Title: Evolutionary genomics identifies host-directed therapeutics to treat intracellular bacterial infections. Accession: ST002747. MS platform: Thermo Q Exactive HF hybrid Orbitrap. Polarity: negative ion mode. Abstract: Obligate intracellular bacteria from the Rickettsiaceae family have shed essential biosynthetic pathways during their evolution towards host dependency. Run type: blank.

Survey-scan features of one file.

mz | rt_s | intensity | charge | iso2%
125.8730 | 213 | 9.4e4 | - | -
91.0002 | 213 | 8.6e4 | - | -
113.0086 | 213 | 6.8e4 | - | -
127.8701 | 213 | 6.6e4 | - | -
192.0016 | 213 | 5.3e4 | - | -
249.8659 | 213 | 4.9e4 | - | -
179.0339 | 213 | 9.5e4 | - | -
325.0090 | 213 | 6.9e4 | - | -
283.0296 | 213 | 5.0e4 | - | -
72.9931 | 213 | 7.9e4 | - | -
211.0086 | 213 | 7.1e4 | - | -
487.0205 | 214 | 5.1e4 | - | -
178.9202 | 214 | 5.4e5 | - | -
213.8891 | 214 | 4.4e5 | - | -
135.0269 | 214 | 3.5e5 | - | -
215.8861 | 214 | 2.7e5 | - | -
146.9829 | 214 | 2.4e5 | - | -
239.0035 | 214 | 2.1e5 | - | -
188.0452 | 214 | 1.8e5 | 1 | -
144.9592 | 214 | 1.5e5 | - | -
201.9574 | 214 | 7.9e4 | - | -
103.9202 | 214 | 6.8e4 | - | -
271.0013 | 214 | 6.7e4 | - | -
235.0449 | 214 | 6.4e4 | - | -
166.8330 | 214 | 6.0e4 | - | -
142.9289 | 214 | 5.8e4 | - | -
158.0313 | 214 | 5.6e4 | - | -
238.0070 | 214 | 5.5e4 | - | -
353.0047 | 214 | 5.5e4 | - | -
176.0419 | 214 | 5.3e4 | - | -
365.0244 | 214 | 5.2e4 | - | -
157.8629 | 214 | 5.0e4 | - | -
180.9209 | 214 | 5.0e4 | - | -
161.0262 | 215 | 6.8e5 | - | -
114.0243 | 215 | 5.2e5 | - | -
278.9808 | 215 | 2.7e5 | - | -
214.8971 | 215 | 1.4e5 | - | -
217.0120 | 215 | 8.8e4 | - | -
274.9960 | 215 | 7.9e4 | - | -
233.0445 | 215 | 7.5e4 | - | -
241.9159 | 215 | 6.5e4 | - | -
265.0105 | 215 | 5.2e4 | - | -
201.0379 | 215 | 5.7e5 | - | -
231.9674 | 215 | 2.3e5 | - | -
127.0010 | 215 | 1.8e5 | - | -
160.0299 | 215 | 1.6e5 | - | -
323.0067 | 215 | 1.6e5 | - | -
268.9521 | 215 | 1.2e5 | - | -
193.0869 | 215 | 9.2e4 | - | -
134.0306 | 215 | 8.9e4 | - | -
335.0140 | 215 | 5.4e4 | - | -
241.9735 | 215 | 5.3e4 | - | -
369.0356 | 215 | 5.3e4 | - | -
220.1012 | 215 | 4.5e5 | - | -
94.9950 | 215 | 3.8e5 | - | -
173.0454 | 215 | 2.1e5 | - | -
192.9979 | 215 | 1.8e5 | - | -
180.9170 | 215 | 1.5e5 | - | -
341.0041 | 215 | 1.3e5 | - | -
185.0122 | 215 | 1.3e5 | - | -
179.0559 | 215 | 1.1e5 | - | -
288.9857 | 215 | 1.1e5 | - | -
234.9756 | 215 | 8.8e4 | - | -
125.0010 | 215 | 7.0e4 | - | -
236.0086 | 215 | 6.7e4 | - | -
375.0077 | 215 | 5.3e4 | - | -
297.8690 | 215 | 5.2e4 | - | -
367.0030 | 215 | 5.1e4 | - | -
99.9258 | 216 | 2.7e5 | - | -
174.0018 | 216 | 1.2e5 | - | -
132.0349 | 216 | 1.1e5 | - | -
244.9681 | 216 | 9.7e4 | - | -
178.0375 | 216 | 7.1e4 | - | -
205.9392 | 216 | 6.6e4 | - | -
283.0011 | 216 | 5.4e4 | - | -
157.0116 | 216 | 3.4e5 | - | -
229.9522 | 216 | 2.1e5 | - | -
295.9709 | 216 | 5.5e4 | - | -
253.0105 | 216 | 5.4e4 | - | -
100.9258 | 216 | 5.1e4 | - | -
232.9753 | 217 | 5.1e5 | - | -
89.2615 | 217 | 5.0e4 | - | -
248.9217 | 217 | 9.3e4 | - | -
127.0011 | 219 | 1.7e5 | - | -
216.8939 | 219 | 1.1e5 | - | -
321.0177 | 219 | 6.0e4 | - | -
171.9468 | 219 | 5.1e5 | - | -
90.9874 | 219 | 2.3e5 | - | -
273.9004 | 219 | 8.5e4 | - | -
233.9467 | 219 | 8.3e4 | - | -
356.9991 | 219 | 6.6e4 | - | -
367.0199 | 219 | 5.6e4 | - | -
281.0045 | 219 | 5.5e4 | - | -
248.9988 | 219 | 5.0e4 | - | -
172.9468 | 220 | 7.3e4 | - | -
227.0591 | 220 | 6.8e4 | - | -
89.0208 | 221 | 2.3e5 | - | -
148.9799 | 221 | 7.3e4 | - | -
280.9813 | 221 | 6.1e4 | - | -
221.1045 | 221 | 5.4e4 | - | -
405.0168 | 221 | 7.9e4 | - | -
91.0202 | 222 | 2.3e5 | - | -
91.0067 | 222 | 1.3e5 | - | -
89.0390 | 222 | 5.1e5 | - | -
92.9279 | 222 | 9.1e4 | - | -
90.9999 | 222 | 7.2e4 | - | -
169.8339 | 222 | 6.7e4 | - | -
253.8267 | 222 | 6.5e4 | - | -
283.9292 | 222 | 5.9e4 | - | -
251.8628 | 222 | 5.5e4 | - | -
190.9494 | 223 | 7.0e4 | - | -
90.9884 | 223 | 1.8e5 | - | -
116.9208 | 224 | 1.2e5 | - | -
228.9910 | 224 | 5.1e4 | - | -
89.0400 | 224 | 7.0e5 | - | -
89.0098 | 224 | 4.4e5 | - | -
112.9877 | 226 | 5.7e4 | - | -
167.8365 | 226 | 5.2e4 | - | -
293.1759 | 227 | 5.0e4 | - | -
259.8161 | 228 | 3.0e5 | - | -
391.0014 | 228 | 6.9e4 | - | -
117.0192 | 229 | 6.6e5 | - | -
333.0180 | 229 | 5.7e4 | - | -
127.0011 | 231 | 1.3e5 | - | -
132.9233 | 231 | 9.0e4 | - | -
258.8188 | 231 | 5.9e4 | - | -
320.9982 | 231 | 5.3e4 | - | -
140.9860 | 231 | 2.0e5 | - | -
145.9235 | 231 | 8.9e4 | - | -
134.0471 | 231 | 2.7e5 | - | -
190.9936 | 231 | 5.2e4 | - | -
128.0100 | 232 | 5.7e4 | - | -
142.9924 | 233 | 5.2e4 | - | -
224.9992 | 234 | 7.2e4 | - | -
116.9970 | 235 | 7.6e4 | - | -
260.9703 | 236 | 1.0e5 | - | -
89.0211 | 237 | 8.8e4 | - | -
112.9631 | 237 | 7.3e4 | - | -
206.9152 | 238 | 2.2e5 | - | -
229.0329 | 238 | 7.9e4 | - | -
112.9891 | 238 | 5.1e4 | - | -
144.9233 | 238 | 7.1e5 | - | -
119.9468 | 238 | 8.6e4 | - | -
119.0317 | 238 | 2.3e5 | - | -
101.9337 | 238 | 1.1e5 | - | -
277.8608 | 238 | 7.0e4 | - | -
279.8577 | 238 | 6.8e4 | - | -
208.9120 | 238 | 6.4e4 | - | -
256.8220 | 238 | 5.9e4 | - | -
118.0226 | 238 | 2.7e5 | - | -
149.0028 | 238 | 6.5e4 | - | -
299.8660 | 238 | 5.1e4 | - | -
99.0087 | 238 | 1.5e5 | - | -
242.8919 | 238 | 5.0e4 | - | -
216.9440 | 239 | 1.6e5 | - | -
185.0067 | 239 | 5.7e4 | - | -
117.0420 | 239 | 1.1e5 | - | -
174.9778 | 239 | 8.9e4 | - | -
113.9261 | 239 | 6.4e4 | - | -
117.0430 | 239 | 1.0e5 | - | -
201.9969 | 239 | 6.0e4 | - | -
205.0091 | 239 | 5.5e4 | - | -
117.0144 | 240 | 5.2e4 | - | -
73.0295 | 240 | 1.3e5 | - | -
116.9966 | 240 | 1.2e5 | - | -
91.0003 | 240 | 8.2e4 | - | -
140.9860 | 241 | 2.7e5 | - | -
112.9642 | 241 | 8.1e4 | - | -
323.0137 | 241 | 1.1e5 | - | -
189.0768 | 242 | 6.5e4 | - | -
90.9884 | 242 | 2.0e5 | - | -
296.9979 | 244 | 6.0e4 | - | -
112.9631 | 245 | 7.4e4 | - | -
133.0505 | 245 | 6.8e4 | - | -
325.1843 | 246 | 6.0e4 | - | -
68.9957 | 246 | 2.9e5 | - | -
311.1687 | 246 | 9.1e4 | - | -
91.0002 | 248 | 7.3e4 | - | -
112.9634 | 248 | 8.4e4 | - | -
115.9206 | 250 | 7.4e5 | - | -
89.0403 | 250 | 1.3e5 | - | -
89.0097 | 250 | 1.2e5 | - | -
113.0083 | 250 | 8.3e4 | - | -
188.9978 | 250 | 8.1e4 | - | -
140.9860 | 250 | 2.6e5 | - | -
180.9729 | 251 | 6.6e4 | - | -
129.9757 | 251 | 5.4e4 | - | -
235.9260 | 252 | 4.3e5 | - | -
140.9861 | 252 | 3.0e5 | - | -
89.0402 | 252 | 1.2e5 | - | -
299.9189 | 252 | 6.8e4 | - | -
91.0192 | 253 | 2.1e5 | - | -
89.0396 | 254 | 1.2e5 | - | -
240.1038 | 254 | 5.2e4 | - | -
140.9861 | 255 | 3.3e5 | - | -
219.8453 | 257 | 7.0e4 | - | -
112.9893 | 258 | 5.8e4 | - | -
113.0086 | 259 | 6.7e4 | - | -
112.9643 | 260 | 6.7e4 | - | -
140.9860 | 261 | 2.7e5 | - | -
127.0011 | 261 | 1.9e5 | - | -
233.9301 | 261 | 5.4e4 | - | -
204.7913 | 261 | 8.4e4 | - | -
78.9189 | 262 | 8.0e4 | - | -
233.8081 | 262 | 8.5e4 | - | -
80.9168 | 262 | 9.5e4 | - | -
208.7863 | 262 | 6.9e4 | - | -
126.8808 | 263 | 7.3e4 | - | -
241.7579 | 263 | 6.2e4 | - | -
231.8104 | 263 | 7.5e4 | - | -
176.8172 | 263 | 6.8e4 | - | -
206.7890 | 263 | 1.3e5 | - | -
180.8129 | 263 | 5.6e4 | - | -
103.0036 | 264 | 2.2e5 | - | -
141.0167 | 264 | 5.0e4 | - | -
112.9877 | 264 | 6.1e4 | - | -
178.8151 | 265 | 9.4e4 | - | -
447.1344 | 268 | 1.3e5 | - | -
89.0088 | 268 | 6.0e4 | - | -
89.0400 | 268 | 5.2e4 | - | -
94.9950 | 269 | 3.9e5 | - | -
192.9286 | 270 | 1.7e5 | - | -
241.8989 | 270 | 6.9e4 | - | -
207.8367 | 270 | 5.7e4 | - | -
91.0192 | 272 | 2.2e5 | - | -
140.9860 | 272 | 2.1e5 | - | -
126.8808 | 272 | 8.5e4 | - | -
113.0071 | 272 | 6.5e4 | - | -
126.8808 | 273 | 9.1e4 | - | -
91.0202 | 273 | 1.8e5 | - | -
112.9646 | 273 | 5.4e4 | - | -
113.0084 | 273 | 5.4e4 | - | -
90.9882 | 273 | 1.9e5 | - | -
214.8799 | 275 | 5.3e5 | - | -
146.9234 | 275 | 9.6e4 | - | -
94.9950 | 277 | 4.1e5 | - | -
171.1059 | 279 | 6.8e4 | - | -
112.9885 | 279 | 5.0e4 | - | -
194.9242 | 279 | 7.5e4 | - | -
134.0471 | 280 | 2.8e5 | - | -
127.0763 | 281 | 6.5e5 | - | -
270.9912 | 281 | 2.5e5 | - | -
239.0535 | 281 | 7.9e4 | - | -
256.0438 | 281 | 6.9e4 | - | -
287.9812 | 281 | 6.3e4 | - | -
331.9080 | 281 | 5.6e4 | - | -
200.0022 | 282 | 6.4e4 | - | -
260.9621 | 282 | 1.4e5 | - | -
168.8869 | 282 | 5.3e4 | - | -
296.9389 | 282 | 5.1e4 | - | -
387.2866 | 282 | 1.3e5 | - | -
134.0471 | 283 | 2.4e5 | - | -
140.9859 | 284 | 1.9e5 | - | -
126.8808 | 284 | 8.6e4 | - | -
112.9641 | 284 | 5.5e4 | - | -
467.2797 | 284 | 5.0e4 | - | -
126.8807 | 285 | 8.7e4 | - | -
94.9950 | 286 | 4.1e5 | - | -
191.9283 | 286 | 5.4e4 | - | -
134.0471 | 286 | 2.5e5 | - | -
91.0192 | 286 | 2.1e5 | - | -
298.8071 | 287 | 1.6e5 | - | -
528.2734 | 287 | 7.5e4 | 1 | -
224.9087 | 290 | 5.5e4 | - | -
134.0471 | 290 | 2.3e5 | - | -
173.9260 | 290 | 1.1e5 | - | -
90.9873 | 291 | 2.3e5 | - | -
87.9253 | 291 | 1.0e5 | - | -
112.9884 | 292 | 5.2e4 | - | -
239.9029 | 292 | 4.9e4 | - | -
216.8768 | 292 | 1.9e5 | - | -
112.9644 | 293 | 4.9e4 | - | -
126.8808 | 293 | 1.2e5 | - | -
134.0471 | 293 | 2.4e5 | - | -
135.0105 | 293 | 1.5e5 | - | -
275.8796 | 293 | 5.5e4 | - | -
163.9287 | 294 | 5.3e4 | - | -
94.9950 | 294 | 4.7e5 | - | -
140.9860 | 294 | 2.1e5 | - | -
189.9315 | 294 | 1.9e5 | - | -
112.9629 | 294 | 5.9e4 | - | -
145.9416 | 295 | 7.8e4 | - | -
132.0487 | 296 | 5.9e5 | 1 | -
261.9841 | 296 | 1.4e5 | - | -
126.8808 | 296 | 1.4e5 | - | -
241.9265 | 296 | 8.2e4 | - | -
251.9554 | 296 | 6.3e4 | - | -
63.9623 | 296 | 5.3e4 | - | -
94.9950 | 297 | 5.1e5 | - | -
182.0116 | 297 | 9.7e4 | - | -
239.0558 | 298 | 5.4e4 | - | -
140.9860 | 298 | 2.1e5 | - | -
138.9875 | 299 | 5.5e4 | - | -
94.9950 | 299 | 4.9e5 | - | -
126.8808 | 300 | 1.3e5 | - | -
91.0202 | 301 | 1.9e5 | - | -
207.9185 | 301 | 2.2e5 | - | -
91.0193 | 302 | 2.1e5 | - | -
94.9950 | 302 | 4.9e5 | - | -
387.2865 | 302 | 1.9e5 | 1 | -
112.0516 | 302 | 5.3e4 | - | -
273.1569 | 303 | 6.2e4 | - | -
91.0200 | 303 | 2.1e5 | - | -
285.9085 | 303 | 6.2e4 | - | -
126.8809 | 304 | 1.7e5 | - | -
144.9431 | 304 | 9.3e4 | - | -
140.9860 | 305 | 1.9e5 | - | -
94.9950 | 305 | 4.5e5 | - | -
163.0360 | 306 | 6.7e4 | - | -
126.8808 | 306 | 1.6e5 | - | -
116.9284 | 306 | 4.2e5 | - | -
90.9881 | 306 | 1.9e5 | - | -
91.0202 | 307 | 2.1e5 | - | -
307.8559 | 307 | 5.0e4 | - | -
197.8897 | 308 | 2.1e5 | - | -
126.8808 | 308 | 1.7e5 | - | -
102.9487 | 310 | 2.7e5 | - | -
199.8867 | 310 | 7.4e4 | - | -
126.8808 | 310 | 2.0e5 | - | -
203.1598 | 311 | 1.1e5 | - | -
140.9859 | 311 | 2.4e5 | - | -
126.8808 | 313 | 2.0e5 | - | -
160.8785 | 313 | 5.8e4 | - | -
113.0077 | 313 | 5.0e4 | - | -
126.8809 | 314 | 2.1e5 | - | -
528.2732 | 314 | 1.2e5 | 1 | -
165.0224 | 316 | 1.4e5 | - | -
555.2206 | 316 | 9.0e4 | - | -
511.1829 | 316 | 5.5e4 | - | -
160.8059 | 316 | 5.1e4 | - | -
255.0878 | 317 | 8.5e4 | 2 | -
91.0199 | 318 | 2.2e5 | - | -
160.8796 | 318 | 5.7e4 | - | -
126.8809 | 319 | 2.7e5 | - | -
267.8479 | 319 | 7.0e4 | - | -
572.3844 | 320 | 1.0e5 | - | -
249.0771 | 320 | 7.6e4 | - | -
563.3618 | 320 | 1.4e5 | 1 | 32
279.1270 | 320 | 5.6e4 | - | -
497.1675 | 320 | 4.9e5 | 1 | -
719.3213 | 320 | 6.0e4 | 1 | -
590.3806 | 320 | 5.4e4 | 1 | -
140.9859 | 321 | 2.1e5 | - | -
265.8508 | 322 | 8.3e4 | - | -
162.8772 | 322 | 6.0e4 | - | -
160.8794 | 322 | 5.8e4 | - | -
113.0075 | 322 | 5.1e4 | - | -
205.8396 | 323 | 9.5e4 | - | -
241.5738 | 323 | 5.3e4 | - | -
126.8809 | 324 | 2.6e5 | - | -
160.8041 | 324 | 6.0e4 | - | -
349.8671 | 324 | 5.8e4 | - | -
162.8007 | 324 | 5.5e4 | - | -
483.1518 | 324 | 1.1e5 | - | -
207.8367 | 324 | 1.1e5 | - | -
241.0722 | 324 | 1.5e5 | - | -
259.1411 | 325 | 5.9e4 | - | -
360.2392 | 325 | 9.6e4 | 1 | -
191.9322 | 326 | 9.5e4 | - | -
140.9860 | 328 | 2.3e5 | - | -
563.3618 | 328 | 1.5e5 | 1 | 32
575.3965 | 328 | 1.0e5 | - | -
572.3843 | 329 | 1.1e5 | - | -
719.3212 | 329 | 7.3e4 | - | -
590.3809 | 329 | 5.0e4 | - | -
119.0348 | 329 | 6.4e4 | - | -
195.8108 | 330 | 2.4e5 | - | -
485.3380 | 330 | 2.3e5 | 1 | -
90.9869 | 330 | 1.7e5 | - | -
124.0403 | 330 | 7.4e4 | - | -
170.9967 | 330 | 6.9e4 | - | -
199.8049 | 331 | 1.4e5 | - | -
197.8078 | 332 | 2.8e5 | - | -
126.8809 | 332 | 2.5e5 | - | -
255.0878 | 332 | 1.2e5 | 2 | -
511.1829 | 332 | 1.0e5 | 1 | -
207.8367 | 332 | 9.4e4 | - | -
162.8005 | 333 | 6.4e4 | - | -
91.0191 | 333 | 2.2e5 | - | -
126.8809 | 334 | 2.7e5 | - | -
555.2206 | 334 | 2.3e5 | 1 | -
519.1493 | 334 | 9.3e4 | 1 | -
597.0926 | 334 | 6.1e4 | - | -
160.8785 | 334 | 6.9e4 | - | -
190.8584 | 334 | 4.9e4 | - | -
249.0771 | 335 | 1.1e5 | 2 | -
541.2049 | 335 | 7.8e4 | - | -
336.8587 | 335 | 2.1e5 | - | -
238.8582 | 335 | 7.3e4 | - | -
126.9051 | 336 | 6.8e5 | - | -
326.8300 | 336 | 8.3e4 | - | -
129.0192 | 336 | 6.0e4 | - | -
140.9860 | 336 | 2.4e5 | - | -
126.9049 | 337 | 7.1e5 | - | -
483.1517 | 337 | 1.8e5 | - | -
160.8054 | 337 | 7.3e4 | - | -
91.0200 | 337 | 2.2e5 | - | -
91.0002 | 337 | 7.8e4 | - | -
160.8795 | 337 | 6.8e4 | - | -
162.8765 | 337 | 6.4e4 | - | -
